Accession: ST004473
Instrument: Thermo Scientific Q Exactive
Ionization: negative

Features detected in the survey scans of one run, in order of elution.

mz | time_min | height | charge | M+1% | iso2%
94.951 | 1.08 | 5.0e4 | - | - | -
134.865 | 1.08 | 4.9e5 | - | - | -
96.960 | 1.08 | 3.0e5 | - | - | -
191.020 | 1.08 | 2.5e5 | - | - | -
147.030 | 1.08 | 9.4e4 | - | - | -
174.955 | 1.08 | 7.2e4 | - | - | -
195.070 | 1.08 | 7.2e4 | - | - | -
152.047 | 1.08 | 6.2e4 | - | - | -
205.072 | 1.08 | 6.0e4 | - | - | -
133.992 | 1.08 | 5.5e4 | - | - | -
165.103 | 1.08 | 5.1e4 | - | - | -
241.108 | 1.08 | 4.9e4 | - | - | -
233.103 | 1.08 | 4.8e4 | - | - | -
231.124 | 1.08 | 4.8e4 | - | - | -
183.066 | 1.08 | 4.6e4 | - | - | -
216.013 | 1.08 | 4.4e4 | - | - | -
167.046 | 1.08 | 3.9e4 | - | - | -
184.098 | 1.08 | 3.8e4 | - | - | -
89.051 | 1.09 | 5.8e4 | - | - | -
261.134 | 1.09 | 5.0e4 | - | - | -
121.072 | 1.09 | 2.4e5 | - | - | -
145.051 | 1.09 | 1.4e5 | - | - | -
91.030 | 1.11 | 4.4e4 | - | - | -
120.988 | 1.11 | 2.1e5 | - | - | -
88.988 | 1.11 | 9.1e4 | - | - | -
143.916 | 1.11 | 7.3e4 | - | - | -
119.077 | 1.12 | 7.9e4 | - | - | -
121.073 | 1.12 | 1.7e5 | - | - | -
151.121 | 1.12 | 6.8e4 | - | - | -
180.989 | 1.12 | 6.0e4 | - | - | -
210.932 | 1.12 | 5.6e4 | - | - | -
89.051 | 1.12 | 4.6e4 | - | - | -
145.051 | 1.13 | 1.4e5 | - | - | -
121.081 | 1.13 | 5.1e4 | - | - | -
172.958 | 1.13 | 7.3e5 | - | - | -
132.868 | 1.13 | 5.9e5 | - | - | -
154.947 | 1.13 | 1.4e5 | - | - | -
137.892 | 1.13 | 6.0e4 | - | - | -
213.077 | 1.14 | 4.1e4 | - | - | -
88.998 | 1.17 | 4.7e4 | - | - | -
160.954 | 1.21 | 4.2e4 | - | - | -
155.065 | 1.22 | 5.2e4 | - | - | -
145.051 | 1.23 | 8.7e4 | - | - | -
118.994 | 1.25 | 6.1e4 | - | - | -
154.941 | 1.25 | 5.6e4 | - | - | -
295.191 | 1.25 | 3.8e4 | - | - | -
380.906 | 1.26 | 5.5e4 | - | - | -
241.001 | 1.26 | 4.1e4 | - | - | -
336.899 | 1.29 | 7.2e4 | - | - | -
94.951 | 1.29 | 5.8e4 | - | - | -
275.935 | 1.29 | 4.2e4 | - | - | -
179.038 | 1.29 | 6.3e5 | - | - | -
145.051 | 1.30 | 8.0e4 | - | - | -
155.063 | 1.31 | 5.8e4 | - | - | -
121.073 | 1.32 | 1.2e5 | - | - | -
95.010 | 1.32 | 6.0e4 | - | - | -
151.120 | 1.32 | 4.5e4 | - | - | -
119.076 | 1.32 | 6.8e4 | - | - | -
96.985 | 1.32 | 4.1e4 | - | - | -
144.975 | 1.33 | 5.0e4 | - | - | -
199.007 | 1.36 | 4.0e4 | - | - | -
115.007 | 1.39 | 2.1e5 | - | - | -
114.936 | 1.39 | 1.9e5 | - | - | -
119.077 | 1.39 | 5.3e4 | - | - | -
155.065 | 1.39 | 4.5e4 | - | - | -
95.011 | 1.40 | 4.1e4 | - | - | -
120.987 | 1.41 | 1.1e5 | - | - | -
121.072 | 1.42 | 1.0e5 | - | - | -
151.120 | 1.42 | 4.1e4 | - | - | -
179.038 | 1.43 | 6.2e5 | - | - | -
181.009 | 1.43 | 1.2e5 | - | - | -
396.348 | 1.43 | 5.5e4 | - | - | -
176.984 | 1.43 | 4.4e4 | - | - | -
115.007 | 1.44 | 2.0e5 | - | - | -
100.986 | 1.44 | 9.6e4 | - | - | -
145.051 | 1.44 | 7.2e4 | - | - | -
118.993 | 1.46 | 6.8e4 | - | - | -
87.004 | 1.48 | 4.4e4 | - | - | -
121.072 | 1.51 | 1.0e5 | - | - | -
119.076 | 1.51 | 7.0e4 | - | - | -
258.921 | 1.51 | 6.7e4 | - | - | -
155.065 | 1.53 | 4.9e4 | - | - | -
101.981 | 1.53 | 4.8e4 | - | - | -
95.011 | 1.53 | 4.5e4 | - | - | -
300.968 | 1.54 | 5.3e4 | - | - | -
117.929 | 1.54 | 6.2e4 | - | - | -
145.051 | 1.56 | 8.2e4 | - | - | -
145.051 | 1.59 | 7.5e4 | - | - | -
94.951 | 1.60 | 5.2e4 | - | - | -
121.073 | 1.61 | 1.0e5 | - | - | -
119.077 | 1.61 | 8.2e4 | - | - | -
149.995 | 1.61 | 5.2e4 | - | - | -
118.994 | 1.65 | 8.3e4 | - | - | -
120.987 | 1.66 | 1.0e5 | - | - | -
119.076 | 1.70 | 7.9e4 | - | - | -
121.072 | 1.70 | 1.0e5 | - | - | -
339.928 | 1.71 | 5.9e4 | - | - | -
195.906 | 1.75 | 7.5e4 | - | - | -
120.988 | 1.76 | 8.5e4 | - | - | -
118.995 | 1.76 | 6.8e4 | - | - | -
340.924 | 1.77 | 6.2e4 | - | - | -
118.918 | 1.77 | 5.3e4 | - | - | -
357.938 | 1.77 | 4.7e4 | - | - | -
236.953 | 1.78 | 6.3e4 | - | - | -
194.906 | 1.78 | 4.5e5 | - | - | -
130.061 | 1.78 | 1.0e5 | - | - | -
235.954 | 1.79 | 2.5e5 | - | - | -
272.883 | 1.79 | 4.2e4 | - | - | -
179.038 | 1.81 | 4.1e5 | - | - | -
121.073 | 1.82 | 7.1e4 | - | - | -
119.077 | 1.82 | 5.8e4 | - | - | -
143.991 | 1.83 | 1.4e5 | - | - | -
179.038 | 1.84 | 4.0e5 | - | - | -
325.167 | 1.86 | 4.9e4 | - | - | -
239.067 | 1.87 | 4.8e4 | - | - | -
298.943 | 1.88 | 5.9e5 | 1 | 5 | -
350.125 | 1.88 | 4.5e4 | - | - | -
105.960 | 1.89 | 4.5e5 | - | - | -
433.140 | 1.89 | 9.1e4 | - | - | -
328.073 | 1.89 | 4.7e4 | - | - | -
313.074 | 1.89 | 1.8e5 | - | - | -
301.037 | 1.89 | 5.7e4 | - | - | -
276.993 | 1.90 | 9.2e4 | - | - | -
322.214 | 1.90 | 6.7e4 | - | - | -
403.097 | 1.90 | 5.7e4 | - | - | -
491.284 | 1.90 | 4.4e4 | - | - | -
433.215 | 1.90 | 1.0e5 | - | - | -
312.078 | 1.90 | 5.4e4 | - | - | -
308.199 | 1.91 | 1.8e5 | - | - | -
499.199 | 1.91 | 1.0e5 | - | - | -
371.079 | 1.91 | 6.2e4 | - | - | -
259.027 | 1.91 | 5.6e4 | - | - | -
511.199 | 1.91 | 4.8e4 | - | - | -
98.981 | 1.91 | 4.0e4 | - | - | -
332.676 | 1.91 | 1.2e5 | - | - | -
373.095 | 1.91 | 7.0e4 | - | - | -
439.178 | 1.91 | 6.3e4 | - | - | -
529.173 | 1.91 | 5.9e4 | - | - | -
396.348 | 1.91 | 4.7e4 | - | - | -
539.195 | 1.91 | 4.5e4 | - | - | -
497.148 | 1.91 | 4.4e4 | - | - | -
243.032 | 1.92 | 6.6e5 | 1 | 10 | -
242.036 | 1.92 | 1.8e5 | - | - | -
317.139 | 1.92 | 9.5e4 | - | - | -
118.994 | 1.92 | 7.5e4 | - | - | -
334.956 | 1.92 | 6.8e4 | - | - | -
483.204 | 1.92 | 6.5e4 | - | - | -
365.236 | 1.92 | 5.6e4 | - | - | -
427.105 | 1.92 | 4.3e4 | - | - | -
489.278 | 1.92 | 7.3e5 | 1 | 32 | -
351.221 | 1.92 | 6.3e5 | 1 | 19 | 44
244.907 | 1.92 | 3.2e5 | - | - | -
669.297 | 1.92 | 1.8e5 | 1 | 42 | -
217.016 | 1.92 | 9.8e4 | - | - | -
465.304 | 1.92 | 8.3e4 | - | - | -
297.090 | 1.92 | 8.3e4 | - | - | -
439.142 | 1.92 | 6.5e4 | - | - | -
410.162 | 1.92 | 5.7e4 | - | - | -
355.084 | 1.92 | 5.5e4 | - | - | -
677.435 | 1.92 | 4.9e4 | - | - | -
467.173 | 1.92 | 4.8e4 | - | - | -
541.174 | 1.92 | 4.7e4 | - | - | -
439.114 | 1.92 | 4.6e4 | - | - | -
409.131 | 1.92 | 4.5e4 | - | - | -
525.215 | 1.92 | 4.1e4 | - | - | -
469.225 | 1.92 | 3.9e4 | - | - | -
337.206 | 1.93 | 8.3e5 | 1 | 17 | -
381.232 | 1.93 | 6.9e5 | 1 | 21 | -
395.247 | 1.93 | 5.4e5 | 1 | 21 | -
321.211 | 1.93 | 3.7e5 | - | - | -
329.069 | 1.93 | 2.2e5 | - | - | -
241.917 | 1.93 | 1.8e5 | - | - | -
535.283 | 1.93 | 1.6e5 | - | - | -
238.072 | 1.93 | 1.1e5 | - | - | -
324.193 | 1.93 | 1.0e5 | - | - | -
478.200 | 1.93 | 1.0e5 | - | - | -
419.092 | 1.93 | 9.6e4 | - | - | -
665.355 | 1.93 | 8.5e4 | 1 | 46 | -
413.162 | 1.93 | 8.5e4 | - | - | -
349.242 | 1.93 | 7.8e4 | - | - | -
325.668 | 1.93 | 6.2e4 | - | - | -
269.904 | 1.93 | 5.8e4 | - | - | -
399.110 | 1.93 | 5.7e4 | - | - | -
441.122 | 1.93 | 4.8e4 | - | - | -
397.131 | 1.93 | 4.7e4 | - | - | -
336.953 | 1.93 | 4.6e4 | - | - | -
332.060 | 1.93 | 4.0e4 | - | - | -
367.216 | 1.94 | 4.3e5 | - | - | -
285.117 | 1.94 | 1.6e5 | - | - | -
401.201 | 1.94 | 1.3e5 | - | - | -
443.137 | 1.94 | 1.3e5 | - | - | -
441.157 | 1.94 | 1.1e5 | - | - | -
469.152 | 1.94 | 7.0e4 | - | - | -
483.168 | 1.94 | 6.0e4 | - | - | -
271.901 | 1.94 | 5.3e4 | - | - | -
421.204 | 1.94 | 4.9e4 | - | - | -
495.168 | 1.94 | 4.9e4 | - | - | -
525.179 | 1.94 | 4.9e4 | - | - | -
158.956 | 1.94 | 4.6e4 | - | - | -
569.205 | 1.94 | 4.4e4 | - | - | -
